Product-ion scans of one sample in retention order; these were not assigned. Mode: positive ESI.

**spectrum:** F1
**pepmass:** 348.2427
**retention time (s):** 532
m/z,intensidade [%]
348.242,100
311.188,34
329.199,18
237.221,12
293.176,10
131.002,9
223.049,9
329.264,9
149.011,7
312.193,7
311.255,7
97.099,6
219.210,5
230.131,4
83.084,4
167.022,4
121.099,4
193.117,3
346.236,3
109.099,3
81.068,3
134.985,2

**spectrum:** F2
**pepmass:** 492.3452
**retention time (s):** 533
m/z,intensidade [%]
492.346,100
320.331,35
338.342,16
341.305,15
155.010,12
489.347,7
474.326,6
184.073,6
473.376,5
355.320,5
95.081,5
355.298,4
321.337,4
490.354,4
339.343,4
418.311,4
183.041,4
81.067,3
364.293,3
139.072,3
313.206,3
478.328,3

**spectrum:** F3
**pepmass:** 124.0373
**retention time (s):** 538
m/z,intensidade [%]
124.037,100
121.032,6
108.052,6
90.945,5
122.022,4
113.961,4

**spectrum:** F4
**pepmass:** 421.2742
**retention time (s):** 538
m/z,intensidade [%]
183.041,100
155.008,52
109.104,11
419.319,8
184.048,7
224.170,7
419.129,7
121.080,7
309.172,6
414.329,6
265.259,6
351.370,6
403.327,6
199.154,6
339.214,6
355.152,6
331.240,5
136.998,5
418.322,5
117.021,5
225.171,5
247.166,5

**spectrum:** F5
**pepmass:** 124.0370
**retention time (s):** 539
m/z,intensidade [%]
124.038,100
116.954,4
115.959,4

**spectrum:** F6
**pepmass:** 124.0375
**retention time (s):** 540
m/z,intensidade [%]
124.038,100
94.061,6

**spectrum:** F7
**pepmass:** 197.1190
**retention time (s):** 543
m/z,intensidade [%]
131.001,100
149.013,64
167.021,54
81.067,30
109.097,18
82.079,15
91.052,15
135.106,14
112.989,13
153.129,10
93.071,10
133.069,10
134.994,9
147.115,9
121.101,7
176.145,7
83.087,7
116.984,7
197.121,7
149.131,6
172.974,6
127.110,6

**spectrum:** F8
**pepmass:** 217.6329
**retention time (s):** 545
m/z,intensidade [%]
131.002,100
206.123,94
149.011,81
197.120,32
215.132,15
81.067,13
167.018,12
183.138,9
152.130,8
98.977,8
133.008,8
169.111,8
107.087,7
200.977,7
95.087,7
125.131,7
161.131,7
189.163,7
100.991,6
151.150,6
162.135,6
206.067,6

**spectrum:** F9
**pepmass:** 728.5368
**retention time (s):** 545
m/z,intensidade [%]
377.266,100
374.259,37
378.270,17
551.398,17
374.761,16
551.898,15
337.207,6
552.400,5
243.143,5
184.072,5
131.000,3
206.126,3
375.262,2
149.012,2
379.274,2
319.195,2

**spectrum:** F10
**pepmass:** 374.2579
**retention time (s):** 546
m/z,intensidade [%]
374.258,100
337.205,31
263.237,16
149.011,12
131.000,11
319.197,9
167.022,7
197.122,6
337.275,6
112.026,6
95.083,6
206.124,5
245.226,5
109.097,4
175.119,3
243.148,3
338.275,3
355.209,3
320.202,3
121.099,3
112.993,3
223.051,3

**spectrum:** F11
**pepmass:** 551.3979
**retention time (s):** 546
m/z,intensidade [%]
374.257,100
374.762,46
337.207,18
549.374,16
243.144,15
375.262,14
313.273,12
206.124,11
130.999,11
145.083,10
369.335,9
319.194,8
184.070,7
376.250,6
197.125,6
149.016,5
548.376,5
338.214,5
157.092,4
81.068,4
548.428,4
337.251,4

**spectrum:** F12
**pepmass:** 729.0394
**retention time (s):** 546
m/z,intensidade [%]
377.267,100
374.259,38
378.269,19
184.072,16
551.397,13
374.760,12
551.900,12
552.397,5
337.207,4
379.276,4
377.213,3
375.266,3
131.001,3
319.195,2
243.146,2
206.126,2
725.481,2

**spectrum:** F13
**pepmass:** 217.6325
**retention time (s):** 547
m/z,intensidade [%]
197.118,100
206.124,73
131.000,66
149.012,46
167.020,19
81.068,8
79.050,7
198.124,7
95.083,5
123.114,5
83.083,5
165.014,5
215.130,5
133.098,5
150.020,5
149.129,4
74.973,4
165.161,4
197.774,4
175.136,4
93.068,4
154.997,3

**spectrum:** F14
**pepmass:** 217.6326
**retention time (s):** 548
m/z,intensidade [%]
206.125,100
197.119,100
131.000,75
149.012,62
95.083,43
167.024,36
81.068,23
112.989,13
123.113,12
119.085,11
215.134,10
79.051,9
198.119,8
105.067,8
143.073,8
137.135,7
108.087,6
185.040,6
197.080,6
100.085,6
121.102,6
99.078,5

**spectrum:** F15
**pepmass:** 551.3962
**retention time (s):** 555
m/z,intensidade [%]
374.259,100
374.760,48
184.072,29
551.398,21
337.205,14
375.263,14
197.118,11
549.369,10
149.011,8
319.195,7
243.143,7
131.000,7
338.212,5
548.359,5
206.122,4
376.761,4
339.213,3
355.216,3
535.404,3
548.400,3
393.228,3
376.255,3

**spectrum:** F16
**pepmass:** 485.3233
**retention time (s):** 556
m/z,intensidade [%]
485.325,100
483.310,31
339.290,18
183.041,13
448.295,7
223.034,7
127.014,7
279.228,6
447.291,6
123.114,6
318.223,5
148.992,5
482.403,4
262.155,4
342.300,4
374.772,4
155.009,4
483.265,4
234.125,4
341.302,4
98.982,4
431.356,4

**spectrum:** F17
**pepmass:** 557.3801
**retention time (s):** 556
m/z,intensidade [%]
557.380,100
555.363,28
335.173,9
263.238,9
409.196,8
554.334,7
337.280,5
382.249,5
555.435,5
375.295,5
540.368,5
119.081,4
383.244,4
279.226,4
223.104,4
205.165,4
410.206,4
520.275,4
537.357,4
543.405,4
536.329,3
245.224,3

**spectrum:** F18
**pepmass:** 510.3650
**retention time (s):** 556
m/z,intensidade [%]
142.025,100
369.345,58
370.351,14
147.115,10
374.259,7
492.343,7
338.339,5
507.383,4
175.145,4
133.099,4
215.174,4
287.278,4
189.164,4
123.116,3
508.384,3
493.350,3
161.131,3
149.129,3
223.178,3
337.212,3
184.064,3
243.210,3

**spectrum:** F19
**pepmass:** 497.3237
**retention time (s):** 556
m/z,intensidade [%]
155.009,100
497.329,62
229.046,38
98.982,25
173.021,22
140.068,21
423.285,17
495.353,10
184.074,9
123.116,6
156.016,6
339.342,5
327.324,5
95.083,4
163.117,4
223.172,4
75.040,3
157.015,3
317.250,3
251.182,3
97.093,3
222.093,3

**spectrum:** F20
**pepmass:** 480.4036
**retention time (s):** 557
m/z,intensidade [%]
480.405,100
461.326,29
339.289,21
85.027,17
177.125,17
125.059,16
461.361,16
463.340,15
347.223,14
183.041,13
478.309,13
465.379,13
161.095,13
338.262,13
95.081,12
203.141,12
221.145,11
107.084,11
477.320,11
478.347,11
445.317,10
227.161,10

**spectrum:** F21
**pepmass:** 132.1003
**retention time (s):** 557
m/z,intensidade [%]
132.100,100
86.094,85
97.008,3
113.951,2
90.977,2
111.014,2

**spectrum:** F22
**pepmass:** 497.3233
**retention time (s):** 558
m/z,intensidade [%]
155.009,100
497.327,70
229.046,47
173.020,43
98.982,33
140.065,16
184.070,15
423.285,15
495.349,13
325.312,10
97.098,8
95.083,7
327.319,6
424.297,5
161.139,5
83.082,4
177.163,4
476.387,4
483.334,4
124.994,4
156.106,4
494.327,4

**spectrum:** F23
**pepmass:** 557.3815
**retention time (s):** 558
m/z,intensidade [%]
557.382,100
555.367,30
369.339,27
554.346,9
449.293,5
170.058,5
173.018,4
554.447,4
223.170,3
540.374,3
539.369,3
137.129,3
235.125,3
279.225,3
317.209,3
133.100,3
347.253,3
184.079,3
370.336,3
175.117,3
555.225,3
527.739,2

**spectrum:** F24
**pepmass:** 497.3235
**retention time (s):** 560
m/z,intensidade [%]
155.010,100
497.327,65
229.045,44
98.981,29
173.021,25
495.346,14
423.292,11
97.097,6
249.255,6
184.068,5
75.042,5
494.413,5
85.057,5
149.128,5
171.110,4
137.094,4
121.097,4
331.227,4
318.246,3
494.334,3
495.437,3
83.082,3

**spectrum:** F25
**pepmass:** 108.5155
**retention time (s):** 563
m/z,intensidade [%]
87.002,100
77.995,76
96.009,37
106.046,33

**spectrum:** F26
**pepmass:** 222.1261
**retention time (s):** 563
m/z,intensidade [%]
222.129,100
203.183,31
121.102,26
182.097,17
193.099,16
182.918,15
163.145,15
117.067,14
131.000,14
205.185,14
213.121,14
154.027,13
125.096,12
107.083,12
150.013,11
208.072,11
161.129,10
150.097,10
139.092,10
102.948,9
149.007,9
93.065,9

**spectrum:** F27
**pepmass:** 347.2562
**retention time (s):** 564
m/z,intensidade [%]
347.257,100
345.291,11
345.240,8
189.177,6
149.011,6
299.104,6
345.209,6
159.007,6
295.198,5
337.223,5
304.682,5
177.125,5
180.069,5
313.684,5
319.178,5
109.098,5
154.938,5
208.929,5
239.102,5
81.067,4
316.181,4
258.112,4

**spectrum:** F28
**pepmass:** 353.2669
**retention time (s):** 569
m/z,intensidade [%]
353.263,100
112.028,25
350.759,20
351.272,15
264.270,13
333.295,11
133.099,11
230.145,10
118.074,9
208.139,9
120.915,8
207.218,8
305.211,8
307.263,8
119.083,8
131.083,7
83.082,6
309.224,6
161.123,6
177.159,6
212.133,6
223.058,6

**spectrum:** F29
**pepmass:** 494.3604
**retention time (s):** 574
m/z,intensidade [%]
494.361,100
322.348,28
340.357,6
323.351,6
453.336,6
155.010,4
420.324,3
476.352,3
478.361,3
142.023,2
341.361,2
98.981,2
451.316,2
491.366,2
492.364,2
198.052,1
477.350,1
475.378,1
85.099,1
479.372,1
454.332,1
473.361,1

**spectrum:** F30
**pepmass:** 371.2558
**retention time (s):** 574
m/z,intensidade [%]
371.257,100
350.262,11
355.262,3
350.755,3
85.098,2
109.120,2
223.042,2
209.163,2
295.876,2
311.293,2
313.202,2
133.093,2
105.072,2
338.961,1
275.202,1
309.156,1
369.153,1
120.055,1
359.016,1
185.116,1
334.312,1
232.145,1

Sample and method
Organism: Mus musculus
Instrument: maXis
Preparation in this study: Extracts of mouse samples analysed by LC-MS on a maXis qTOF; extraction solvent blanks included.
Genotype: Iga knockout
Model: MUP-uPA
Study: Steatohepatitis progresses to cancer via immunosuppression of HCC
